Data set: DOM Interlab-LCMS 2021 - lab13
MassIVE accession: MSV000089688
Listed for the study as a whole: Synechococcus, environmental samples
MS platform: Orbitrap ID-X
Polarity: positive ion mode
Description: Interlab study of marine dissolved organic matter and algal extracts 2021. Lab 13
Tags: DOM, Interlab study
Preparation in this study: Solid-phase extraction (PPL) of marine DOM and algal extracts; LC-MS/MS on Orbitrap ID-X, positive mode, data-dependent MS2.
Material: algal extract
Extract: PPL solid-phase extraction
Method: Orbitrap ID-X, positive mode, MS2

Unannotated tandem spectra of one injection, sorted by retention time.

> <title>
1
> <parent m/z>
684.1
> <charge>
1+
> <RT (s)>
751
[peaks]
	684.1 100
	522.9 1
	521.9 1
	496.8 5
	495.8 15
	486.8 1
	430.6 2
	429.6 7
	311.6 2
	211.3 1
	173.5 2
	97.1 1
	91.1 1
$$$$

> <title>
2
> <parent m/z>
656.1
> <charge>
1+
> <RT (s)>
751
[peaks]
	656.1 100
	496.8 5
	495.8 16
	483.8 2
	402.6 2
	401.6 7
	311.6 1
	125.2 1
	97.1 1
	85.1 1
$$$$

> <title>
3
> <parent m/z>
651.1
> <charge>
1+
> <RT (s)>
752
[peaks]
	454.8 31
	453.8 100
	379.7 7
	312.6 15
	311.6 78
	237.5 7
	219.4 4
	218.4 5
	217.4 52
	173.5 4
	125.2 12
	121.2 5
	97.2 9
	81.2 4
$$$$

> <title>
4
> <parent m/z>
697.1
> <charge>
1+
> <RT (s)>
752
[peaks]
	501.9 28
	500.9 100
	499.9 27
	495.8 27
	314.6 88
	313.6 73
	262.4 13
	261.4 31
	243.4 25
	173.5 27
	151.2 26
	123.2 20
	95.2 14
	81.2 14
$$$$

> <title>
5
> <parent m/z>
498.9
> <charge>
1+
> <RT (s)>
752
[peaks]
	498.9 25
	482.9 36
	481.9 69
	327.5 24
	311.6 13
	283.5 14
	243.5 13
	177.3 23
	173.5 18
	133.2 74
	130.2 11
	89.1 100
	85.2 19
	71.2 16
$$$$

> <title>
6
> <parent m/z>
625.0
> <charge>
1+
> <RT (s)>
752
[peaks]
	625.0 4
	428.7 8
	427.7 36
	314.6 21
	313.6 100
	189.3 24
	173.5 7
	115.2 6
	87.1 5
$$$$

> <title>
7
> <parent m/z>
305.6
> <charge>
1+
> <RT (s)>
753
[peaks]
	305.6 2
	305.6 100
	305.5 1
	240.8 1
	207.4 1
	165.3 2
	153.3 1
	146.9 1
	146.8 1
	142.0 1
	137.2 1
	126.2 2
	112.2 11
	71.2 3
$$$$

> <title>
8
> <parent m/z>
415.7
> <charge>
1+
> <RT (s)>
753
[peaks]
	415.7 45
	137.2 100
$$$$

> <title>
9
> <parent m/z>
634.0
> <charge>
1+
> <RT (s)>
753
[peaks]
	634.0 12
	618.0 10
	454.8 18
	453.8 52
	437.8 16
	312.6 12
	311.6 100
	237.5 10
	217.4 33
	173.5 10
	173.5 18
	125.2 14
	89.1 10
	81.2 11
$$$$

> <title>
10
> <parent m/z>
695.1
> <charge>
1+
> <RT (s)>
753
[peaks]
	695.3 7
	498.8 26
	497.8 59
	495.8 8
	355.6 11
	314.6 27
	313.6 100
	259.4 16
	241.3 24
	185.3 11
	173.5 14
	167.2 26
	139.2 10
	137.2 8
$$$$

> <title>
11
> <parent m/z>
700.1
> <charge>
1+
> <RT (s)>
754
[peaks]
	700.2 8
	700.1 100
	498.8 6
	497.8 25
	483.8 5
	439.8 3
	429.6 2
	327.6 2
	313.6 7
	225.3 5
	173.5 15
	109.2 2
	95.2 2
	81.2 3
$$$$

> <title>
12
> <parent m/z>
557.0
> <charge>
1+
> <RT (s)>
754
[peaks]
	557.0 27
	541.0 7
	539.9 5
	525.8 7
	372.6 21
	371.6 92
	327.5 9
	283.5 9
	279.4 100
	177.3 24
	134.2 6
	133.2 78
	109.2 5
	89.1 83
$$$$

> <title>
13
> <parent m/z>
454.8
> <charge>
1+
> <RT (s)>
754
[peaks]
	454.8 10
	438.8 22
	437.8 95
	287.5 5
	283.5 32
	243.5 13
	239.4 11
	177.3 21
	173.5 6
	133.2 63
	130.2 11
	89.1 100
	85.2 21
	71.2 19
$$$$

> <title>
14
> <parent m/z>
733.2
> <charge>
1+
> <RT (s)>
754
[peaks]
	733.3 62
	733.2 5
	548.9 12
	547.9 61
	536.9 10
	535.9 22
	313.6 7
	312.6 8
	311.6 28
	299.4 19
	177.3 26
	133.2 85
	89.1 100
	87.1 8
$$$$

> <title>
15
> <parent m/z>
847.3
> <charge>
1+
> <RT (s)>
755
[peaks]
	847.3 10
	622.1 99
	621.1 100
	590.9 4
	383.6 7
	382.6 21
	314.6 5
	313.6 14
	308.5 11
	291.5 9
	290.5 31
$$$$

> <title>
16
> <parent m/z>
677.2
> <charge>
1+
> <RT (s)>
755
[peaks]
	677.2 64
	502.0 9
	501.0 25
	483.9 12
	482.9 32
	461.8 26
	460.8 86
	326.6 10
	285.6 20
	284.6 100
	266.5 22
	254.5 9
	141.2 8
	95.2 8
$$$$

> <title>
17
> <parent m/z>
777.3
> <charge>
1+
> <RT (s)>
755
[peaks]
	777.3 72
	592.9 34
	591.9 83
	314.6 14
	313.6 36
	311.6 8
	177.3 31
	173.5 27
	173.5 19
	134.2 6
	133.2 100
	130.2 11
	89.1 76
	87.1 12
$$$$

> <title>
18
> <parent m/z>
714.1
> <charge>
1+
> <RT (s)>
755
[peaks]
	714.1 100
	539.0 2
	512.8 2
	511.8 7
	496.8 2
	495.8 2
	444.6 2
	443.6 11
	313.6 3
	303.4 1
	245.4 2
	173.6 1
	173.5 9
	133.2 2
$$$$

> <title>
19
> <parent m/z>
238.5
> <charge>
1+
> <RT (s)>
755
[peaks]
	238.5 100
	138.3 75
	121.2 24
	100.2 14
	95.2 4
	93.2 5
	82.1 5
	69.1 4
$$$$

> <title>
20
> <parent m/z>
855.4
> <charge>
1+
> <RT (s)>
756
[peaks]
	496.9 52
	495.9 61
	312.6 38
	311.6 100
	260.4 17
	259.4 68
	227.4 8
	203.3 15
	189.3 8
	125.2 10
	97.2 5
$$$$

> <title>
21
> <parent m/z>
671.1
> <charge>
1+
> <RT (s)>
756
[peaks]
	499.8 15
	498.8 100
	497.8 92
	483.8 12
	415.6 9
	415.6 6
	414.6 11
	314.6 6
	313.6 13
	197.3 9
	197.3 7
	196.3 28
	173.5 10
	173.5 6
$$$$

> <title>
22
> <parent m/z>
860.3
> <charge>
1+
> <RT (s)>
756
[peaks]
	860.3 100
	825.3 5
	699.1 6
	698.1 5
	659.0 20
	658.0 22
	606.8 4
	605.8 11
	495.8 7
	443.6 4
	405.5 3
	313.6 4
	311.6 3
	95.7 4
$$$$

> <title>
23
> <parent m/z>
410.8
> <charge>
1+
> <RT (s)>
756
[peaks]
	394.7 17
	393.7 95
	243.5 7
	239.4 40
	195.3 16
	177.3 13
	173.5 39
	151.2 9
	133.2 60
	130.2 10
	97.2 7
	89.1 100
	85.2 17
	71.2 22
$$$$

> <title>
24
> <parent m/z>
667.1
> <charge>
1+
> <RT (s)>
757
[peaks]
	476.8 5
	475.8 14
	470.8 4
	469.8 9
	314.6 23
	313.6 100
	173.5 11
$$$$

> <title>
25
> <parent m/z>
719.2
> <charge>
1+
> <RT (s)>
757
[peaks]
	540.0 48
	538.9 100
	522.9 10
	521.9 13
	314.6 18
	313.6 58
	300.5 12
	227.4 16
	226.4 19
	209.3 17
	208.3 12
	191.3 16
	173.5 11
	163.3 20
$$$$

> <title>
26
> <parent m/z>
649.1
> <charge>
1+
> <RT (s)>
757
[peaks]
	469.8 30
	468.8 100
	451.8 6
	314.6 11
	313.6 62
	230.4 19
	174.3 18
	156.3 32
	139.2 17
	128.2 5
	111.2 4
$$$$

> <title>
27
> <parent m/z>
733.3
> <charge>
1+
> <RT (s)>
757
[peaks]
	733.3 53
	548.9 23
	547.9 68
	313.6 6
	221.4 6
	177.3 27
	173.5 12
	134.2 4
	133.2 88
	130.2 4
	90.2 5
	89.1 100
	87.1 12
$$$$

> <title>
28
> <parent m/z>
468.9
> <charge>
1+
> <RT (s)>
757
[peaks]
	468.8 8
	451.8 8
	284.5 13
	283.5 100
	239.4 9
	177.3 17
	156.3 12
	139.2 6
	134.2 5
	133.2 53
	89.1 77
$$$$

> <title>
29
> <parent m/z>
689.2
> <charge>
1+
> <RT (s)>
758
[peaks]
	501.0 11
	496.9 14
	475.8 21
	474.8 57
	326.6 11
	285.6 17
	284.6 100
	266.5 12
	173.5 19
	173.2 10
	155.2 10
	133.2 12
	113.1 10
	89.1 15
$$$$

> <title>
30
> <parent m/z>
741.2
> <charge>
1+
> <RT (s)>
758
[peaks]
	741.2 10
	544.9 26
	543.9 59
	314.6 24
	313.6 100
	306.5 9
	305.5 54
	287.4 7
	185.3 9
	173.5 11
	167.3 13
	149.2 6
	121.2 10
	95.2 5
$$$$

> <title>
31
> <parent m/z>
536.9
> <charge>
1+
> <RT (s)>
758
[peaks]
	536.9 10
	339.6 16
	332.6 21
	331.6 57
	314.6 33
	313.6 100
	299.6 19
	282.6 62
	281.6 20
	265.5 11
	239.5 20
	173.5 20
	109.2 10
	95.2 13
$$$$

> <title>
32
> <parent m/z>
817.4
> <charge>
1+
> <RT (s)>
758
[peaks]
	660.0 14
	621.1 82
	620.1 90
	603.0 22
	602.0 29
	585.0 13
	313.6 31
	312.6 20
	311.6 85
	291.5 33
	273.5 24
	173.5 100
	173.5 22
	121.2 15
$$$$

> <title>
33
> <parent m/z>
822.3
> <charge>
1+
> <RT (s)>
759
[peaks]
	822.3 100
	495.8 17
	437.4 5
	394.5 6
	349.5 6
	313.6 30
	311.6 6
	293.0 5
	245.9 5
	189.0 5
	184.3 5
	173.5 6
	146.9 6
	146.8 6
$$$$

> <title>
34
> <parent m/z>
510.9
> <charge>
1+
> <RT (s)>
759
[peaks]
	332.6 10
	331.6 34
	314.6 28
	313.6 100
	240.5 6
	239.5 27
	123.2 5
	109.2 7
	97.2 4
	95.2 10
	85.2 6
	83.2 6
	81.2 7
	71.2 7
$$$$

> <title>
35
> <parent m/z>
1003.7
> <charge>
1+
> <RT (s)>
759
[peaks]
	332.6 33
	331.6 67
	314.6 45
	313.6 100
	240.5 7
	239.5 23
$$$$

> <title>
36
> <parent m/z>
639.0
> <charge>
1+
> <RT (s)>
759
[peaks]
	442.8 12
	441.8 39
	314.6 20
	313.6 100
	203.3 23
	185.3 7
	173.5 6
	111.2 5
$$$$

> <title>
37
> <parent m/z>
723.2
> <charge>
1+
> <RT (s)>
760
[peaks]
	526.9 15
	525.9 37
	507.9 13
	494.8 25
	493.8 64
	313.6 23
	310.6 26
	309.5 100
	269.4 14
	260.4 14
	259.4 90
	235.4 14
	203.3 14
	173.5 17
$$$$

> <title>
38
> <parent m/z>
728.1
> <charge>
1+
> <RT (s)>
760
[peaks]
	728.2 3
	728.1 100
	699.1 1
	526.8 5
	525.8 14
	497.8 3
	495.8 1
	444.6 1
	443.6 6
	408.5 1
	369.7 1
	313.6 1
	146.9 1
	146.8 1
$$$$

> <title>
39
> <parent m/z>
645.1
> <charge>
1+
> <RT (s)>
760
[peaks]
	645.1 53
	645.0 5
	460.7 20
	459.7 87
	415.7 4
	283.5 4
	221.4 7
	177.3 27
	173.5 6
	134.2 5
	133.2 91
	130.2 9
	89.1 100
	87.1 7
$$$$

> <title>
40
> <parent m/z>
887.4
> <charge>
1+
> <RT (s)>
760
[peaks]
	887.4 6
	528.9 75
	527.9 95
	314.6 38
	313.6 100
	290.5 24
	289.5 86
	183.3 8
	173.5 41
	173.3 15
	165.3 7
	155.3 16
	137.2 8
	109.2 11
$$$$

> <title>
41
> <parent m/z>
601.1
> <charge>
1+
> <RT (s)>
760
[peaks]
	601.1 37
	416.7 22
	415.7 90
	371.6 5
	327.5 4
	221.4 5
	177.3 26
	134.2 5
	133.2 84
	89.1 100
	87.1 5
$$$$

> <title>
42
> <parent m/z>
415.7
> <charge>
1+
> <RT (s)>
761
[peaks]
	415.7 50
	137.2 100
	95.2 4
$$$$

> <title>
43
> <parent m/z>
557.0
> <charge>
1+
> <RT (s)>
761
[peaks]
	557.0 25
	516.8 7
	515.8 17
	372.6 23
	371.6 100
	327.5 6
	283.5 7
	279.4 7
	177.3 28
	173.5 5
	134.2 7
	133.2 87
	90.2 4
	89.1 100
$$$$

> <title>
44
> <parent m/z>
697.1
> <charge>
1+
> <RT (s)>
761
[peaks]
	500.9 33
	499.9 71
	495.8 10
	481.8 8
	314.6 25
	313.6 100
	262.4 10
	261.4 72
	243.4 8
	215.3 7
	173.5 6
	159.3 19
	141.2 15
	95.2 19
$$$$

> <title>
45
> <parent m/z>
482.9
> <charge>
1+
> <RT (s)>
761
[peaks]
	482.9 7
	465.8 8
	441.7 6
	437.8 5
	284.5 15
	283.5 100
	195.3 5
	177.3 18
	173.5 13
	133.2 52
	125.2 6
	109.2 5
	89.1 74
$$$$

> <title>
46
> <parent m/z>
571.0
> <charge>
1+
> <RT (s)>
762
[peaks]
	571.0 34
	570.8 5
	554.0 7
	372.6 21
	371.6 100
	309.5 8
	283.5 7
	221.4 6
	209.4 10
	177.3 24
	133.2 69
	109.2 10
	89.1 86
	87.1 6
$$$$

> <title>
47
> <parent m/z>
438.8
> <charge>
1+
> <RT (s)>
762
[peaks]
	438.7 5
	421.8 9
	240.4 8
	239.4 100
	195.3 5
	177.3 7
	173.5 4
	151.2 4
	133.2 42
	130.2 6
	89.1 50
	71.2 4
$$$$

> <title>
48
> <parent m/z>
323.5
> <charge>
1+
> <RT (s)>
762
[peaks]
	292.5 9
	291.5 62
	263.5 11
	245.4 8
	193.3 100
	179.3 12
	173.5 12
	171.3 12
	165.3 35
	125.2 8
	107.2 10
	81.2 9
	71.2 8
	67.1 9
$$$$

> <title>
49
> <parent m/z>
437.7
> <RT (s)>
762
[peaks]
	437.7 73
	421.8 8
	355.5 6
	338.5 6
	337.5 25
	239.4 100
	221.3 9
	177.3 8
	151.2 6
	133.2 47
	109.2 8
	95.2 5
	89.1 52
	71.2 7
$$$$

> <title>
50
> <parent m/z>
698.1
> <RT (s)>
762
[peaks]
	698.1 100
	501.9 7
	500.9 33
	499.9 7
	495.8 14
	482.8 11
	314.6 35
	313.6 32
	262.4 15
	261.4 26
	243.4 9
	173.5 15
	159.3 6
	95.2 9
$$$$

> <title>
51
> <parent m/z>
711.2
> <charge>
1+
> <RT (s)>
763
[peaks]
	711.2 17
	514.9 43
	513.9 100
	495.8 19
	314.6 25
	313.6 97
	275.4 50
	257.4 39
	239.4 19
	183.3 17
	173.5 50
	137.2 25
	119.2 17
	95.2 16
$$$$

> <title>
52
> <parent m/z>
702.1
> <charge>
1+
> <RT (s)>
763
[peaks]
	702.1 100
	684.1 5
	656.1 7
	505.9 8
	503.8 24
	498.8 8
	497.8 11
	313.6 6
	311.6 8
	195.3 5
	177.3 7
	133.2 26
	109.2 5
	89.1 29
$$$$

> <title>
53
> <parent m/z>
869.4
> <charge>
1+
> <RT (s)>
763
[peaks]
	510.9 93
	509.9 100
	314.6 16
	313.6 46
	272.4 15
	271.4 53
	254.4 21
	253.4 72
	173.5 5
	173.5 24
	151.3 17
	133.2 20
	109.2 8
	107.2 5
$$$$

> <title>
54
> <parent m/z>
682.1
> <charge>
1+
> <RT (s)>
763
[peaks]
	682.2 5
	682.1 100
	609.0 4
	542.9 12
	541.9 18
	494.8 4
	493.8 11
	429.6 5
	313.6 8
	184.3 6
	173.6 5
	173.5 15
	109.2 6
	95.2 3
$$$$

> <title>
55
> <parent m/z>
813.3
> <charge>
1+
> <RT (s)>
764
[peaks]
	813.3 9
	454.8 56
	453.8 100
	314.6 25
	313.6 84
	311.6 5
	216.3 10
	215.3 69
	173.5 25
	159.3 5
	141.2 5
	95.2 18
$$$$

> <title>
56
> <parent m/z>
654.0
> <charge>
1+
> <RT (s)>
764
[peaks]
	654.0 100
	509.8 2
	496.8 4
	495.8 11
	456.8 3
	385.6 4
	313.6 5
	173.5 9
	173.5 9
	157.7 2
	147.3 2
	116.4 2
	95.2 3
	81.2 3
$$$$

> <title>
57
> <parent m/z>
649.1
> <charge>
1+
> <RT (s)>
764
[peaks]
	515.8 11
	454.8 9
	453.8 15
	453.8 21
	389.6 30
	327.6 20
	312.6 19
	311.6 100
	217.3 9
	201.3 16
	184.3 11
	173.5 9
	146.9 8
	109.2 9
$$$$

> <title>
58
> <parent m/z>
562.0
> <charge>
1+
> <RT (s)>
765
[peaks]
	562.0 100
	561.9 10
	493.8 2
	357.7 4
	339.6 5
	309.5 3
	265.5 5
	173.5 10
	173.5 6
	133.2 2
	121.2 2
	109.2 2
	95.2 2
	81.2 2
$$$$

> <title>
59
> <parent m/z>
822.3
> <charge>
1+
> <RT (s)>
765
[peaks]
	822.3 100
	805.4 5
	802.0 5
	775.4 4
	687.1 5
	553.8 5
	499.4 5
	495.8 8
	349.5 7
	313.6 29
	311.6 14
	227.4 6
	173.5 8
	146.8 5
$$$$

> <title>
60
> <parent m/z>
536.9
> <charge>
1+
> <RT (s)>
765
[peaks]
	358.7 25
	357.7 65
	340.6 31
	339.6 90
	283.5 14
	266.5 25
	265.5 100
	247.5 44
	149.3 11
	135.3 21
	121.2 21
	109.2 11
	95.2 16
	81.2 11
$$$$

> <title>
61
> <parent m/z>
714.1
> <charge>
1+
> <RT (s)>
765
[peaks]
	714.1 100
	552.0 6
	551.9 2
	533.9 2
	512.8 3
	511.8 6
	498.8 4
	497.8 11
	443.6 9
	313.6 3
	295.5 2
	239.3 4
	221.3 6
	173.5 12
$$$$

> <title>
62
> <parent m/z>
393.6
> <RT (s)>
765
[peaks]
	393.6 56
	361.6 28
	293.5 40
	243.5 33
	195.3 87
	133.2 23
	123.2 24
	121.2 30
	109.2 53
	95.2 100
	89.1 32
	81.2 89
	69.1 29
	67.1 38
$$$$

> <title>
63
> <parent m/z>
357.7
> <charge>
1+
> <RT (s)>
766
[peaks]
	340.6 21
	339.6 63
	265.5 100
	247.5 69
	149.3 36
	135.3 61
	121.2 65
	109.2 32
	97.2 32
	95.2 52
	83.2 42
	81.2 46
	69.1 44
	67.1 29
$$$$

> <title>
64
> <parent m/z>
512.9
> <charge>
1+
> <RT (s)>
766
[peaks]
	512.9 14
	328.5 20
	327.5 100
	239.4 5
	177.3 18
	134.2 4
	133.2 71
	130.2 6
	89.1 66
$$$$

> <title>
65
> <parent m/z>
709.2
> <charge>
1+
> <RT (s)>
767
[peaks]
	709.1 15
	512.9 42
	511.9 98
	495.8 32
	483.9 60
	482.9 14
	314.6 32
	313.6 100
	273.4 42
	259.4 13
	255.4 14
	184.3 11
	170.3 22
	153.2 35
$$$$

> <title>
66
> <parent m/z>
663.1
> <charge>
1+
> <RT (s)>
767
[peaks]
	483.9 33
	482.9 100
	314.6 9
	313.6 51
	244.4 20
	171.3 6
	170.3 65
	153.2 6
	152.3 4
	142.3 5
	135.2 6
	125.2 7
	107.2 6
$$$$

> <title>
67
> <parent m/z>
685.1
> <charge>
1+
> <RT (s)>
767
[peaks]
	685.1 100
	522.9 1
	498.8 5
	497.8 17
	429.6 1
	428.6 6
	313.6 1
	210.3 8
	173.5 2
$$$$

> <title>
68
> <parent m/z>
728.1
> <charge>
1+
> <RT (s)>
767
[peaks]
	728.2 9
	728.1 100
	526.8 3
	525.8 10
	496.8 4
	495.8 8
	474.7 2
	473.7 3
	443.6 5
	313.6 2
	311.6 2
	309.5 2
	235.4 2
	173.5 2
$$$$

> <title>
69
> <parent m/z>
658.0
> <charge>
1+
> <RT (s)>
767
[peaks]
	658.0 100
	498.8 5
	497.8 18
	495.8 2
	459.7 5
	401.5 5
	313.6 2
	183.2 1
	177.3 2
	173.5 1
	133.2 6
	89.1 5
$$$$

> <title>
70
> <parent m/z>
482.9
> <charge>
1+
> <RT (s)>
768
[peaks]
	482.9 37
	465.8 11
	284.5 12
	283.5 100
	177.3 16
	173.5 8
	170.3 61
	153.2 8
	152.3 8
	142.3 6
	133.2 52
	125.2 10
	107.2 9
	89.1 67
$$$$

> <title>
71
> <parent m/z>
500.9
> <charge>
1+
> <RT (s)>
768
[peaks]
	483.9 31
	482.9 78
	314.6 14
	313.6 69
	244.4 18
	170.3 100
	153.2 13
	152.3 11
	135.2 14
	125.2 20
	109.2 11
	107.2 13
	97.2 10
	95.2 11
$$$$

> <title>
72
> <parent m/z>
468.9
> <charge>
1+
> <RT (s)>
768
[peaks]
	468.9 5
	284.5 13
	283.5 100
	239.4 4
	177.3 16
	133.2 43
	130.2 5
	89.1 56
$$$$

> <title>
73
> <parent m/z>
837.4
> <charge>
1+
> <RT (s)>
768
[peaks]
	785.3 21
	623.1 41
	622.1 33
	605.1 31
	604.1 20
	508.9 15
	507.9 20
	506.9 11
	505.9 12
	314.6 38
	313.6 100
	291.5 18
	273.5 18
	267.4 13
$$$$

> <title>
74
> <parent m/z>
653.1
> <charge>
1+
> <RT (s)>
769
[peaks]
	456.8 23
	455.8 76
	314.6 20
	313.6 100
	218.3 6
	217.3 52
	199.3 21
	173.5 6
	161.2 5
	143.2 16
	125.2 4
$$$$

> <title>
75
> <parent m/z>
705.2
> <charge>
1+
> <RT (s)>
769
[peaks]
	530.0 17
	529.0 25
	516.0 35
	515.0 61
	512.0 24
	511.0 56
	507.9 31
	498.0 46
	497.0 100
	284.6 40
	271.4 20
	266.5 29
	253.4 20
	173.5 30
$$$$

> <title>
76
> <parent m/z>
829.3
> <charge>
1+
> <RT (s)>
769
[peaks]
	829.3 76
	794.3 55
	661.0 10
	660.0 17
	604.1 23
	603.1 26
	497.8 15
	470.8 25
	469.8 37
	314.6 46
	313.6 100
	311.6 11
	231.4 29
	173.5 9
$$$$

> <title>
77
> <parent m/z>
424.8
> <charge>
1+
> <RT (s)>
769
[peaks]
	240.4 9
	239.4 100
	195.3 5
	177.3 7
	151.2 5
	133.2 45
	130.2 5
	89.1 53
$$$$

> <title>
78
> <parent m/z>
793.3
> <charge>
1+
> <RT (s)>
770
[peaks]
	793.3 13
	596.0 7
	579.0 21
	578.0 31
	561.0 9
	560.0 15
	533.9 7
	339.5 18
	321.5 9
	314.6 22
	313.6 100
	303.5 7
	295.5 7
	229.3 7
$$$$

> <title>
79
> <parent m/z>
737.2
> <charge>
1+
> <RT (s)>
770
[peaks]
	540.9 46
	539.9 100
	522.9 31
	521.9 64
	314.6 20
	313.6 87
	301.5 41
	284.4 11
	283.4 69
	265.4 39
	227.4 13
	191.3 14
	181.3 10
	163.3 18
$$$$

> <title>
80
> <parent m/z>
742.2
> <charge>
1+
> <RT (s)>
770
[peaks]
	742.2 100
	498.8 3
	497.8 12
	496.8 1
	495.8 3
	487.7 1
	486.7 2
	485.7 4
	314.6 1
	313.6 4
	311.6 1
	269.4 1
	109.2 1
	95.2 1
$$$$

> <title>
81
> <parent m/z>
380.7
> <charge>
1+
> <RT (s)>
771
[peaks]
	196.3 8
	195.3 100
	177.3 6
	151.2 5
	133.2 28
	130.2 5
	89.1 48
$$$$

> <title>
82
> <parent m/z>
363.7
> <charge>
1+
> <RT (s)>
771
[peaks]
	196.3 8
	195.3 87
	177.3 8
	173.5 14
	151.2 20
	133.2 51
	130.2 4
	107.2 6
	89.1 100
$$$$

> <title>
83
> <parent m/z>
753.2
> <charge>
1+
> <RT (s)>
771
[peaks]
	558.0 52
	556.9 64
	555.9 15
	539.9 6
	319.5 7
	318.5 26
	317.5 30
	315.6 9
	314.6 58
	313.6 100
	227.4 7
	197.3 8
	189.3 5
	125.2 5
$$$$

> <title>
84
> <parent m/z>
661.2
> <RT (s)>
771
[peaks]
	661.2 100
	485.0 15
	466.9 9
	461.8 14
	460.8 55
	442.8 7
	326.6 11
	311.6 9
	285.6 9
	284.6 69
	266.5 14
	254.5 5
	173.5 12
	141.2 6
$$$$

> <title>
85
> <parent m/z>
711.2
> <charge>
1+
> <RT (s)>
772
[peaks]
	515.9 28
	514.9 100
	513.9 28
	315.6 17
	314.6 100
	313.6 96
	276.4 50
	275.4 76
	229.4 9
	174.3 11
	173.5 15
	173.3 38
	155.3 16
	109.2 17
$$$$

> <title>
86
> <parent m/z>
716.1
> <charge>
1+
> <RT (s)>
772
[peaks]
	716.1 100
	671.1 4
	670.1 9
	654.1 6
	519.9 13
	498.8 5
	497.8 17
	313.6 6
	311.6 14
	283.4 5
	227.4 4
	173.5 4
	173.5 3
	89.1 3
$$$$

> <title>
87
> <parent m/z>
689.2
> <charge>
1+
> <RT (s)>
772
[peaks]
	689.2 62
	673.2 13
	672.2 18
	513.0 6
	504.8 13
	503.8 31
	495.0 8
	221.4 5
	177.3 21
	133.2 68
	131.2 6
	89.1 100
	87.1 7
	85.2 9
$$$$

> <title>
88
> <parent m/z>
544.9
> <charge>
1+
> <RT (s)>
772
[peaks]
	527.9 11
	510.9 57
	509.9 100
	325.6 28
	313.6 15
	259.4 46
	251.4 24
	227.4 22
	203.3 14
	173.5 21
	133.2 10
	125.2 26
	109.2 10
	97.2 10
$$$$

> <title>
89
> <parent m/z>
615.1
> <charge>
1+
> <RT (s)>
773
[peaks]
	615.1 48
	598.1 14
	416.7 14
	415.7 82
	371.6 4
	309.5 4
	221.4 6
	177.3 24
	173.5 6
	173.5 12
	134.2 4
	133.2 85
	89.1 100
	87.1 7
$$$$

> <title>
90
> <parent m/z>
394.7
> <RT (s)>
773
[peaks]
	377.7 19
	363.6 19
	327.6 15
	263.5 19
	245.5 23
	195.3 100
	133.2 31
	97.2 17
	95.2 22
	89.1 52
	83.2 15
	81.2 17
	71.2 13
	69.1 16
$$$$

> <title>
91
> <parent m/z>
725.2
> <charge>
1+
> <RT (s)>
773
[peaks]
	528.9 45
	527.9 100
	509.9 10
	314.6 20
	313.6 88
	290.5 8
	289.5 43
	272.4 7
	271.4 40
	253.4 20
	215.3 20
	179.3 12
	151.3 18
	133.2 21
$$$$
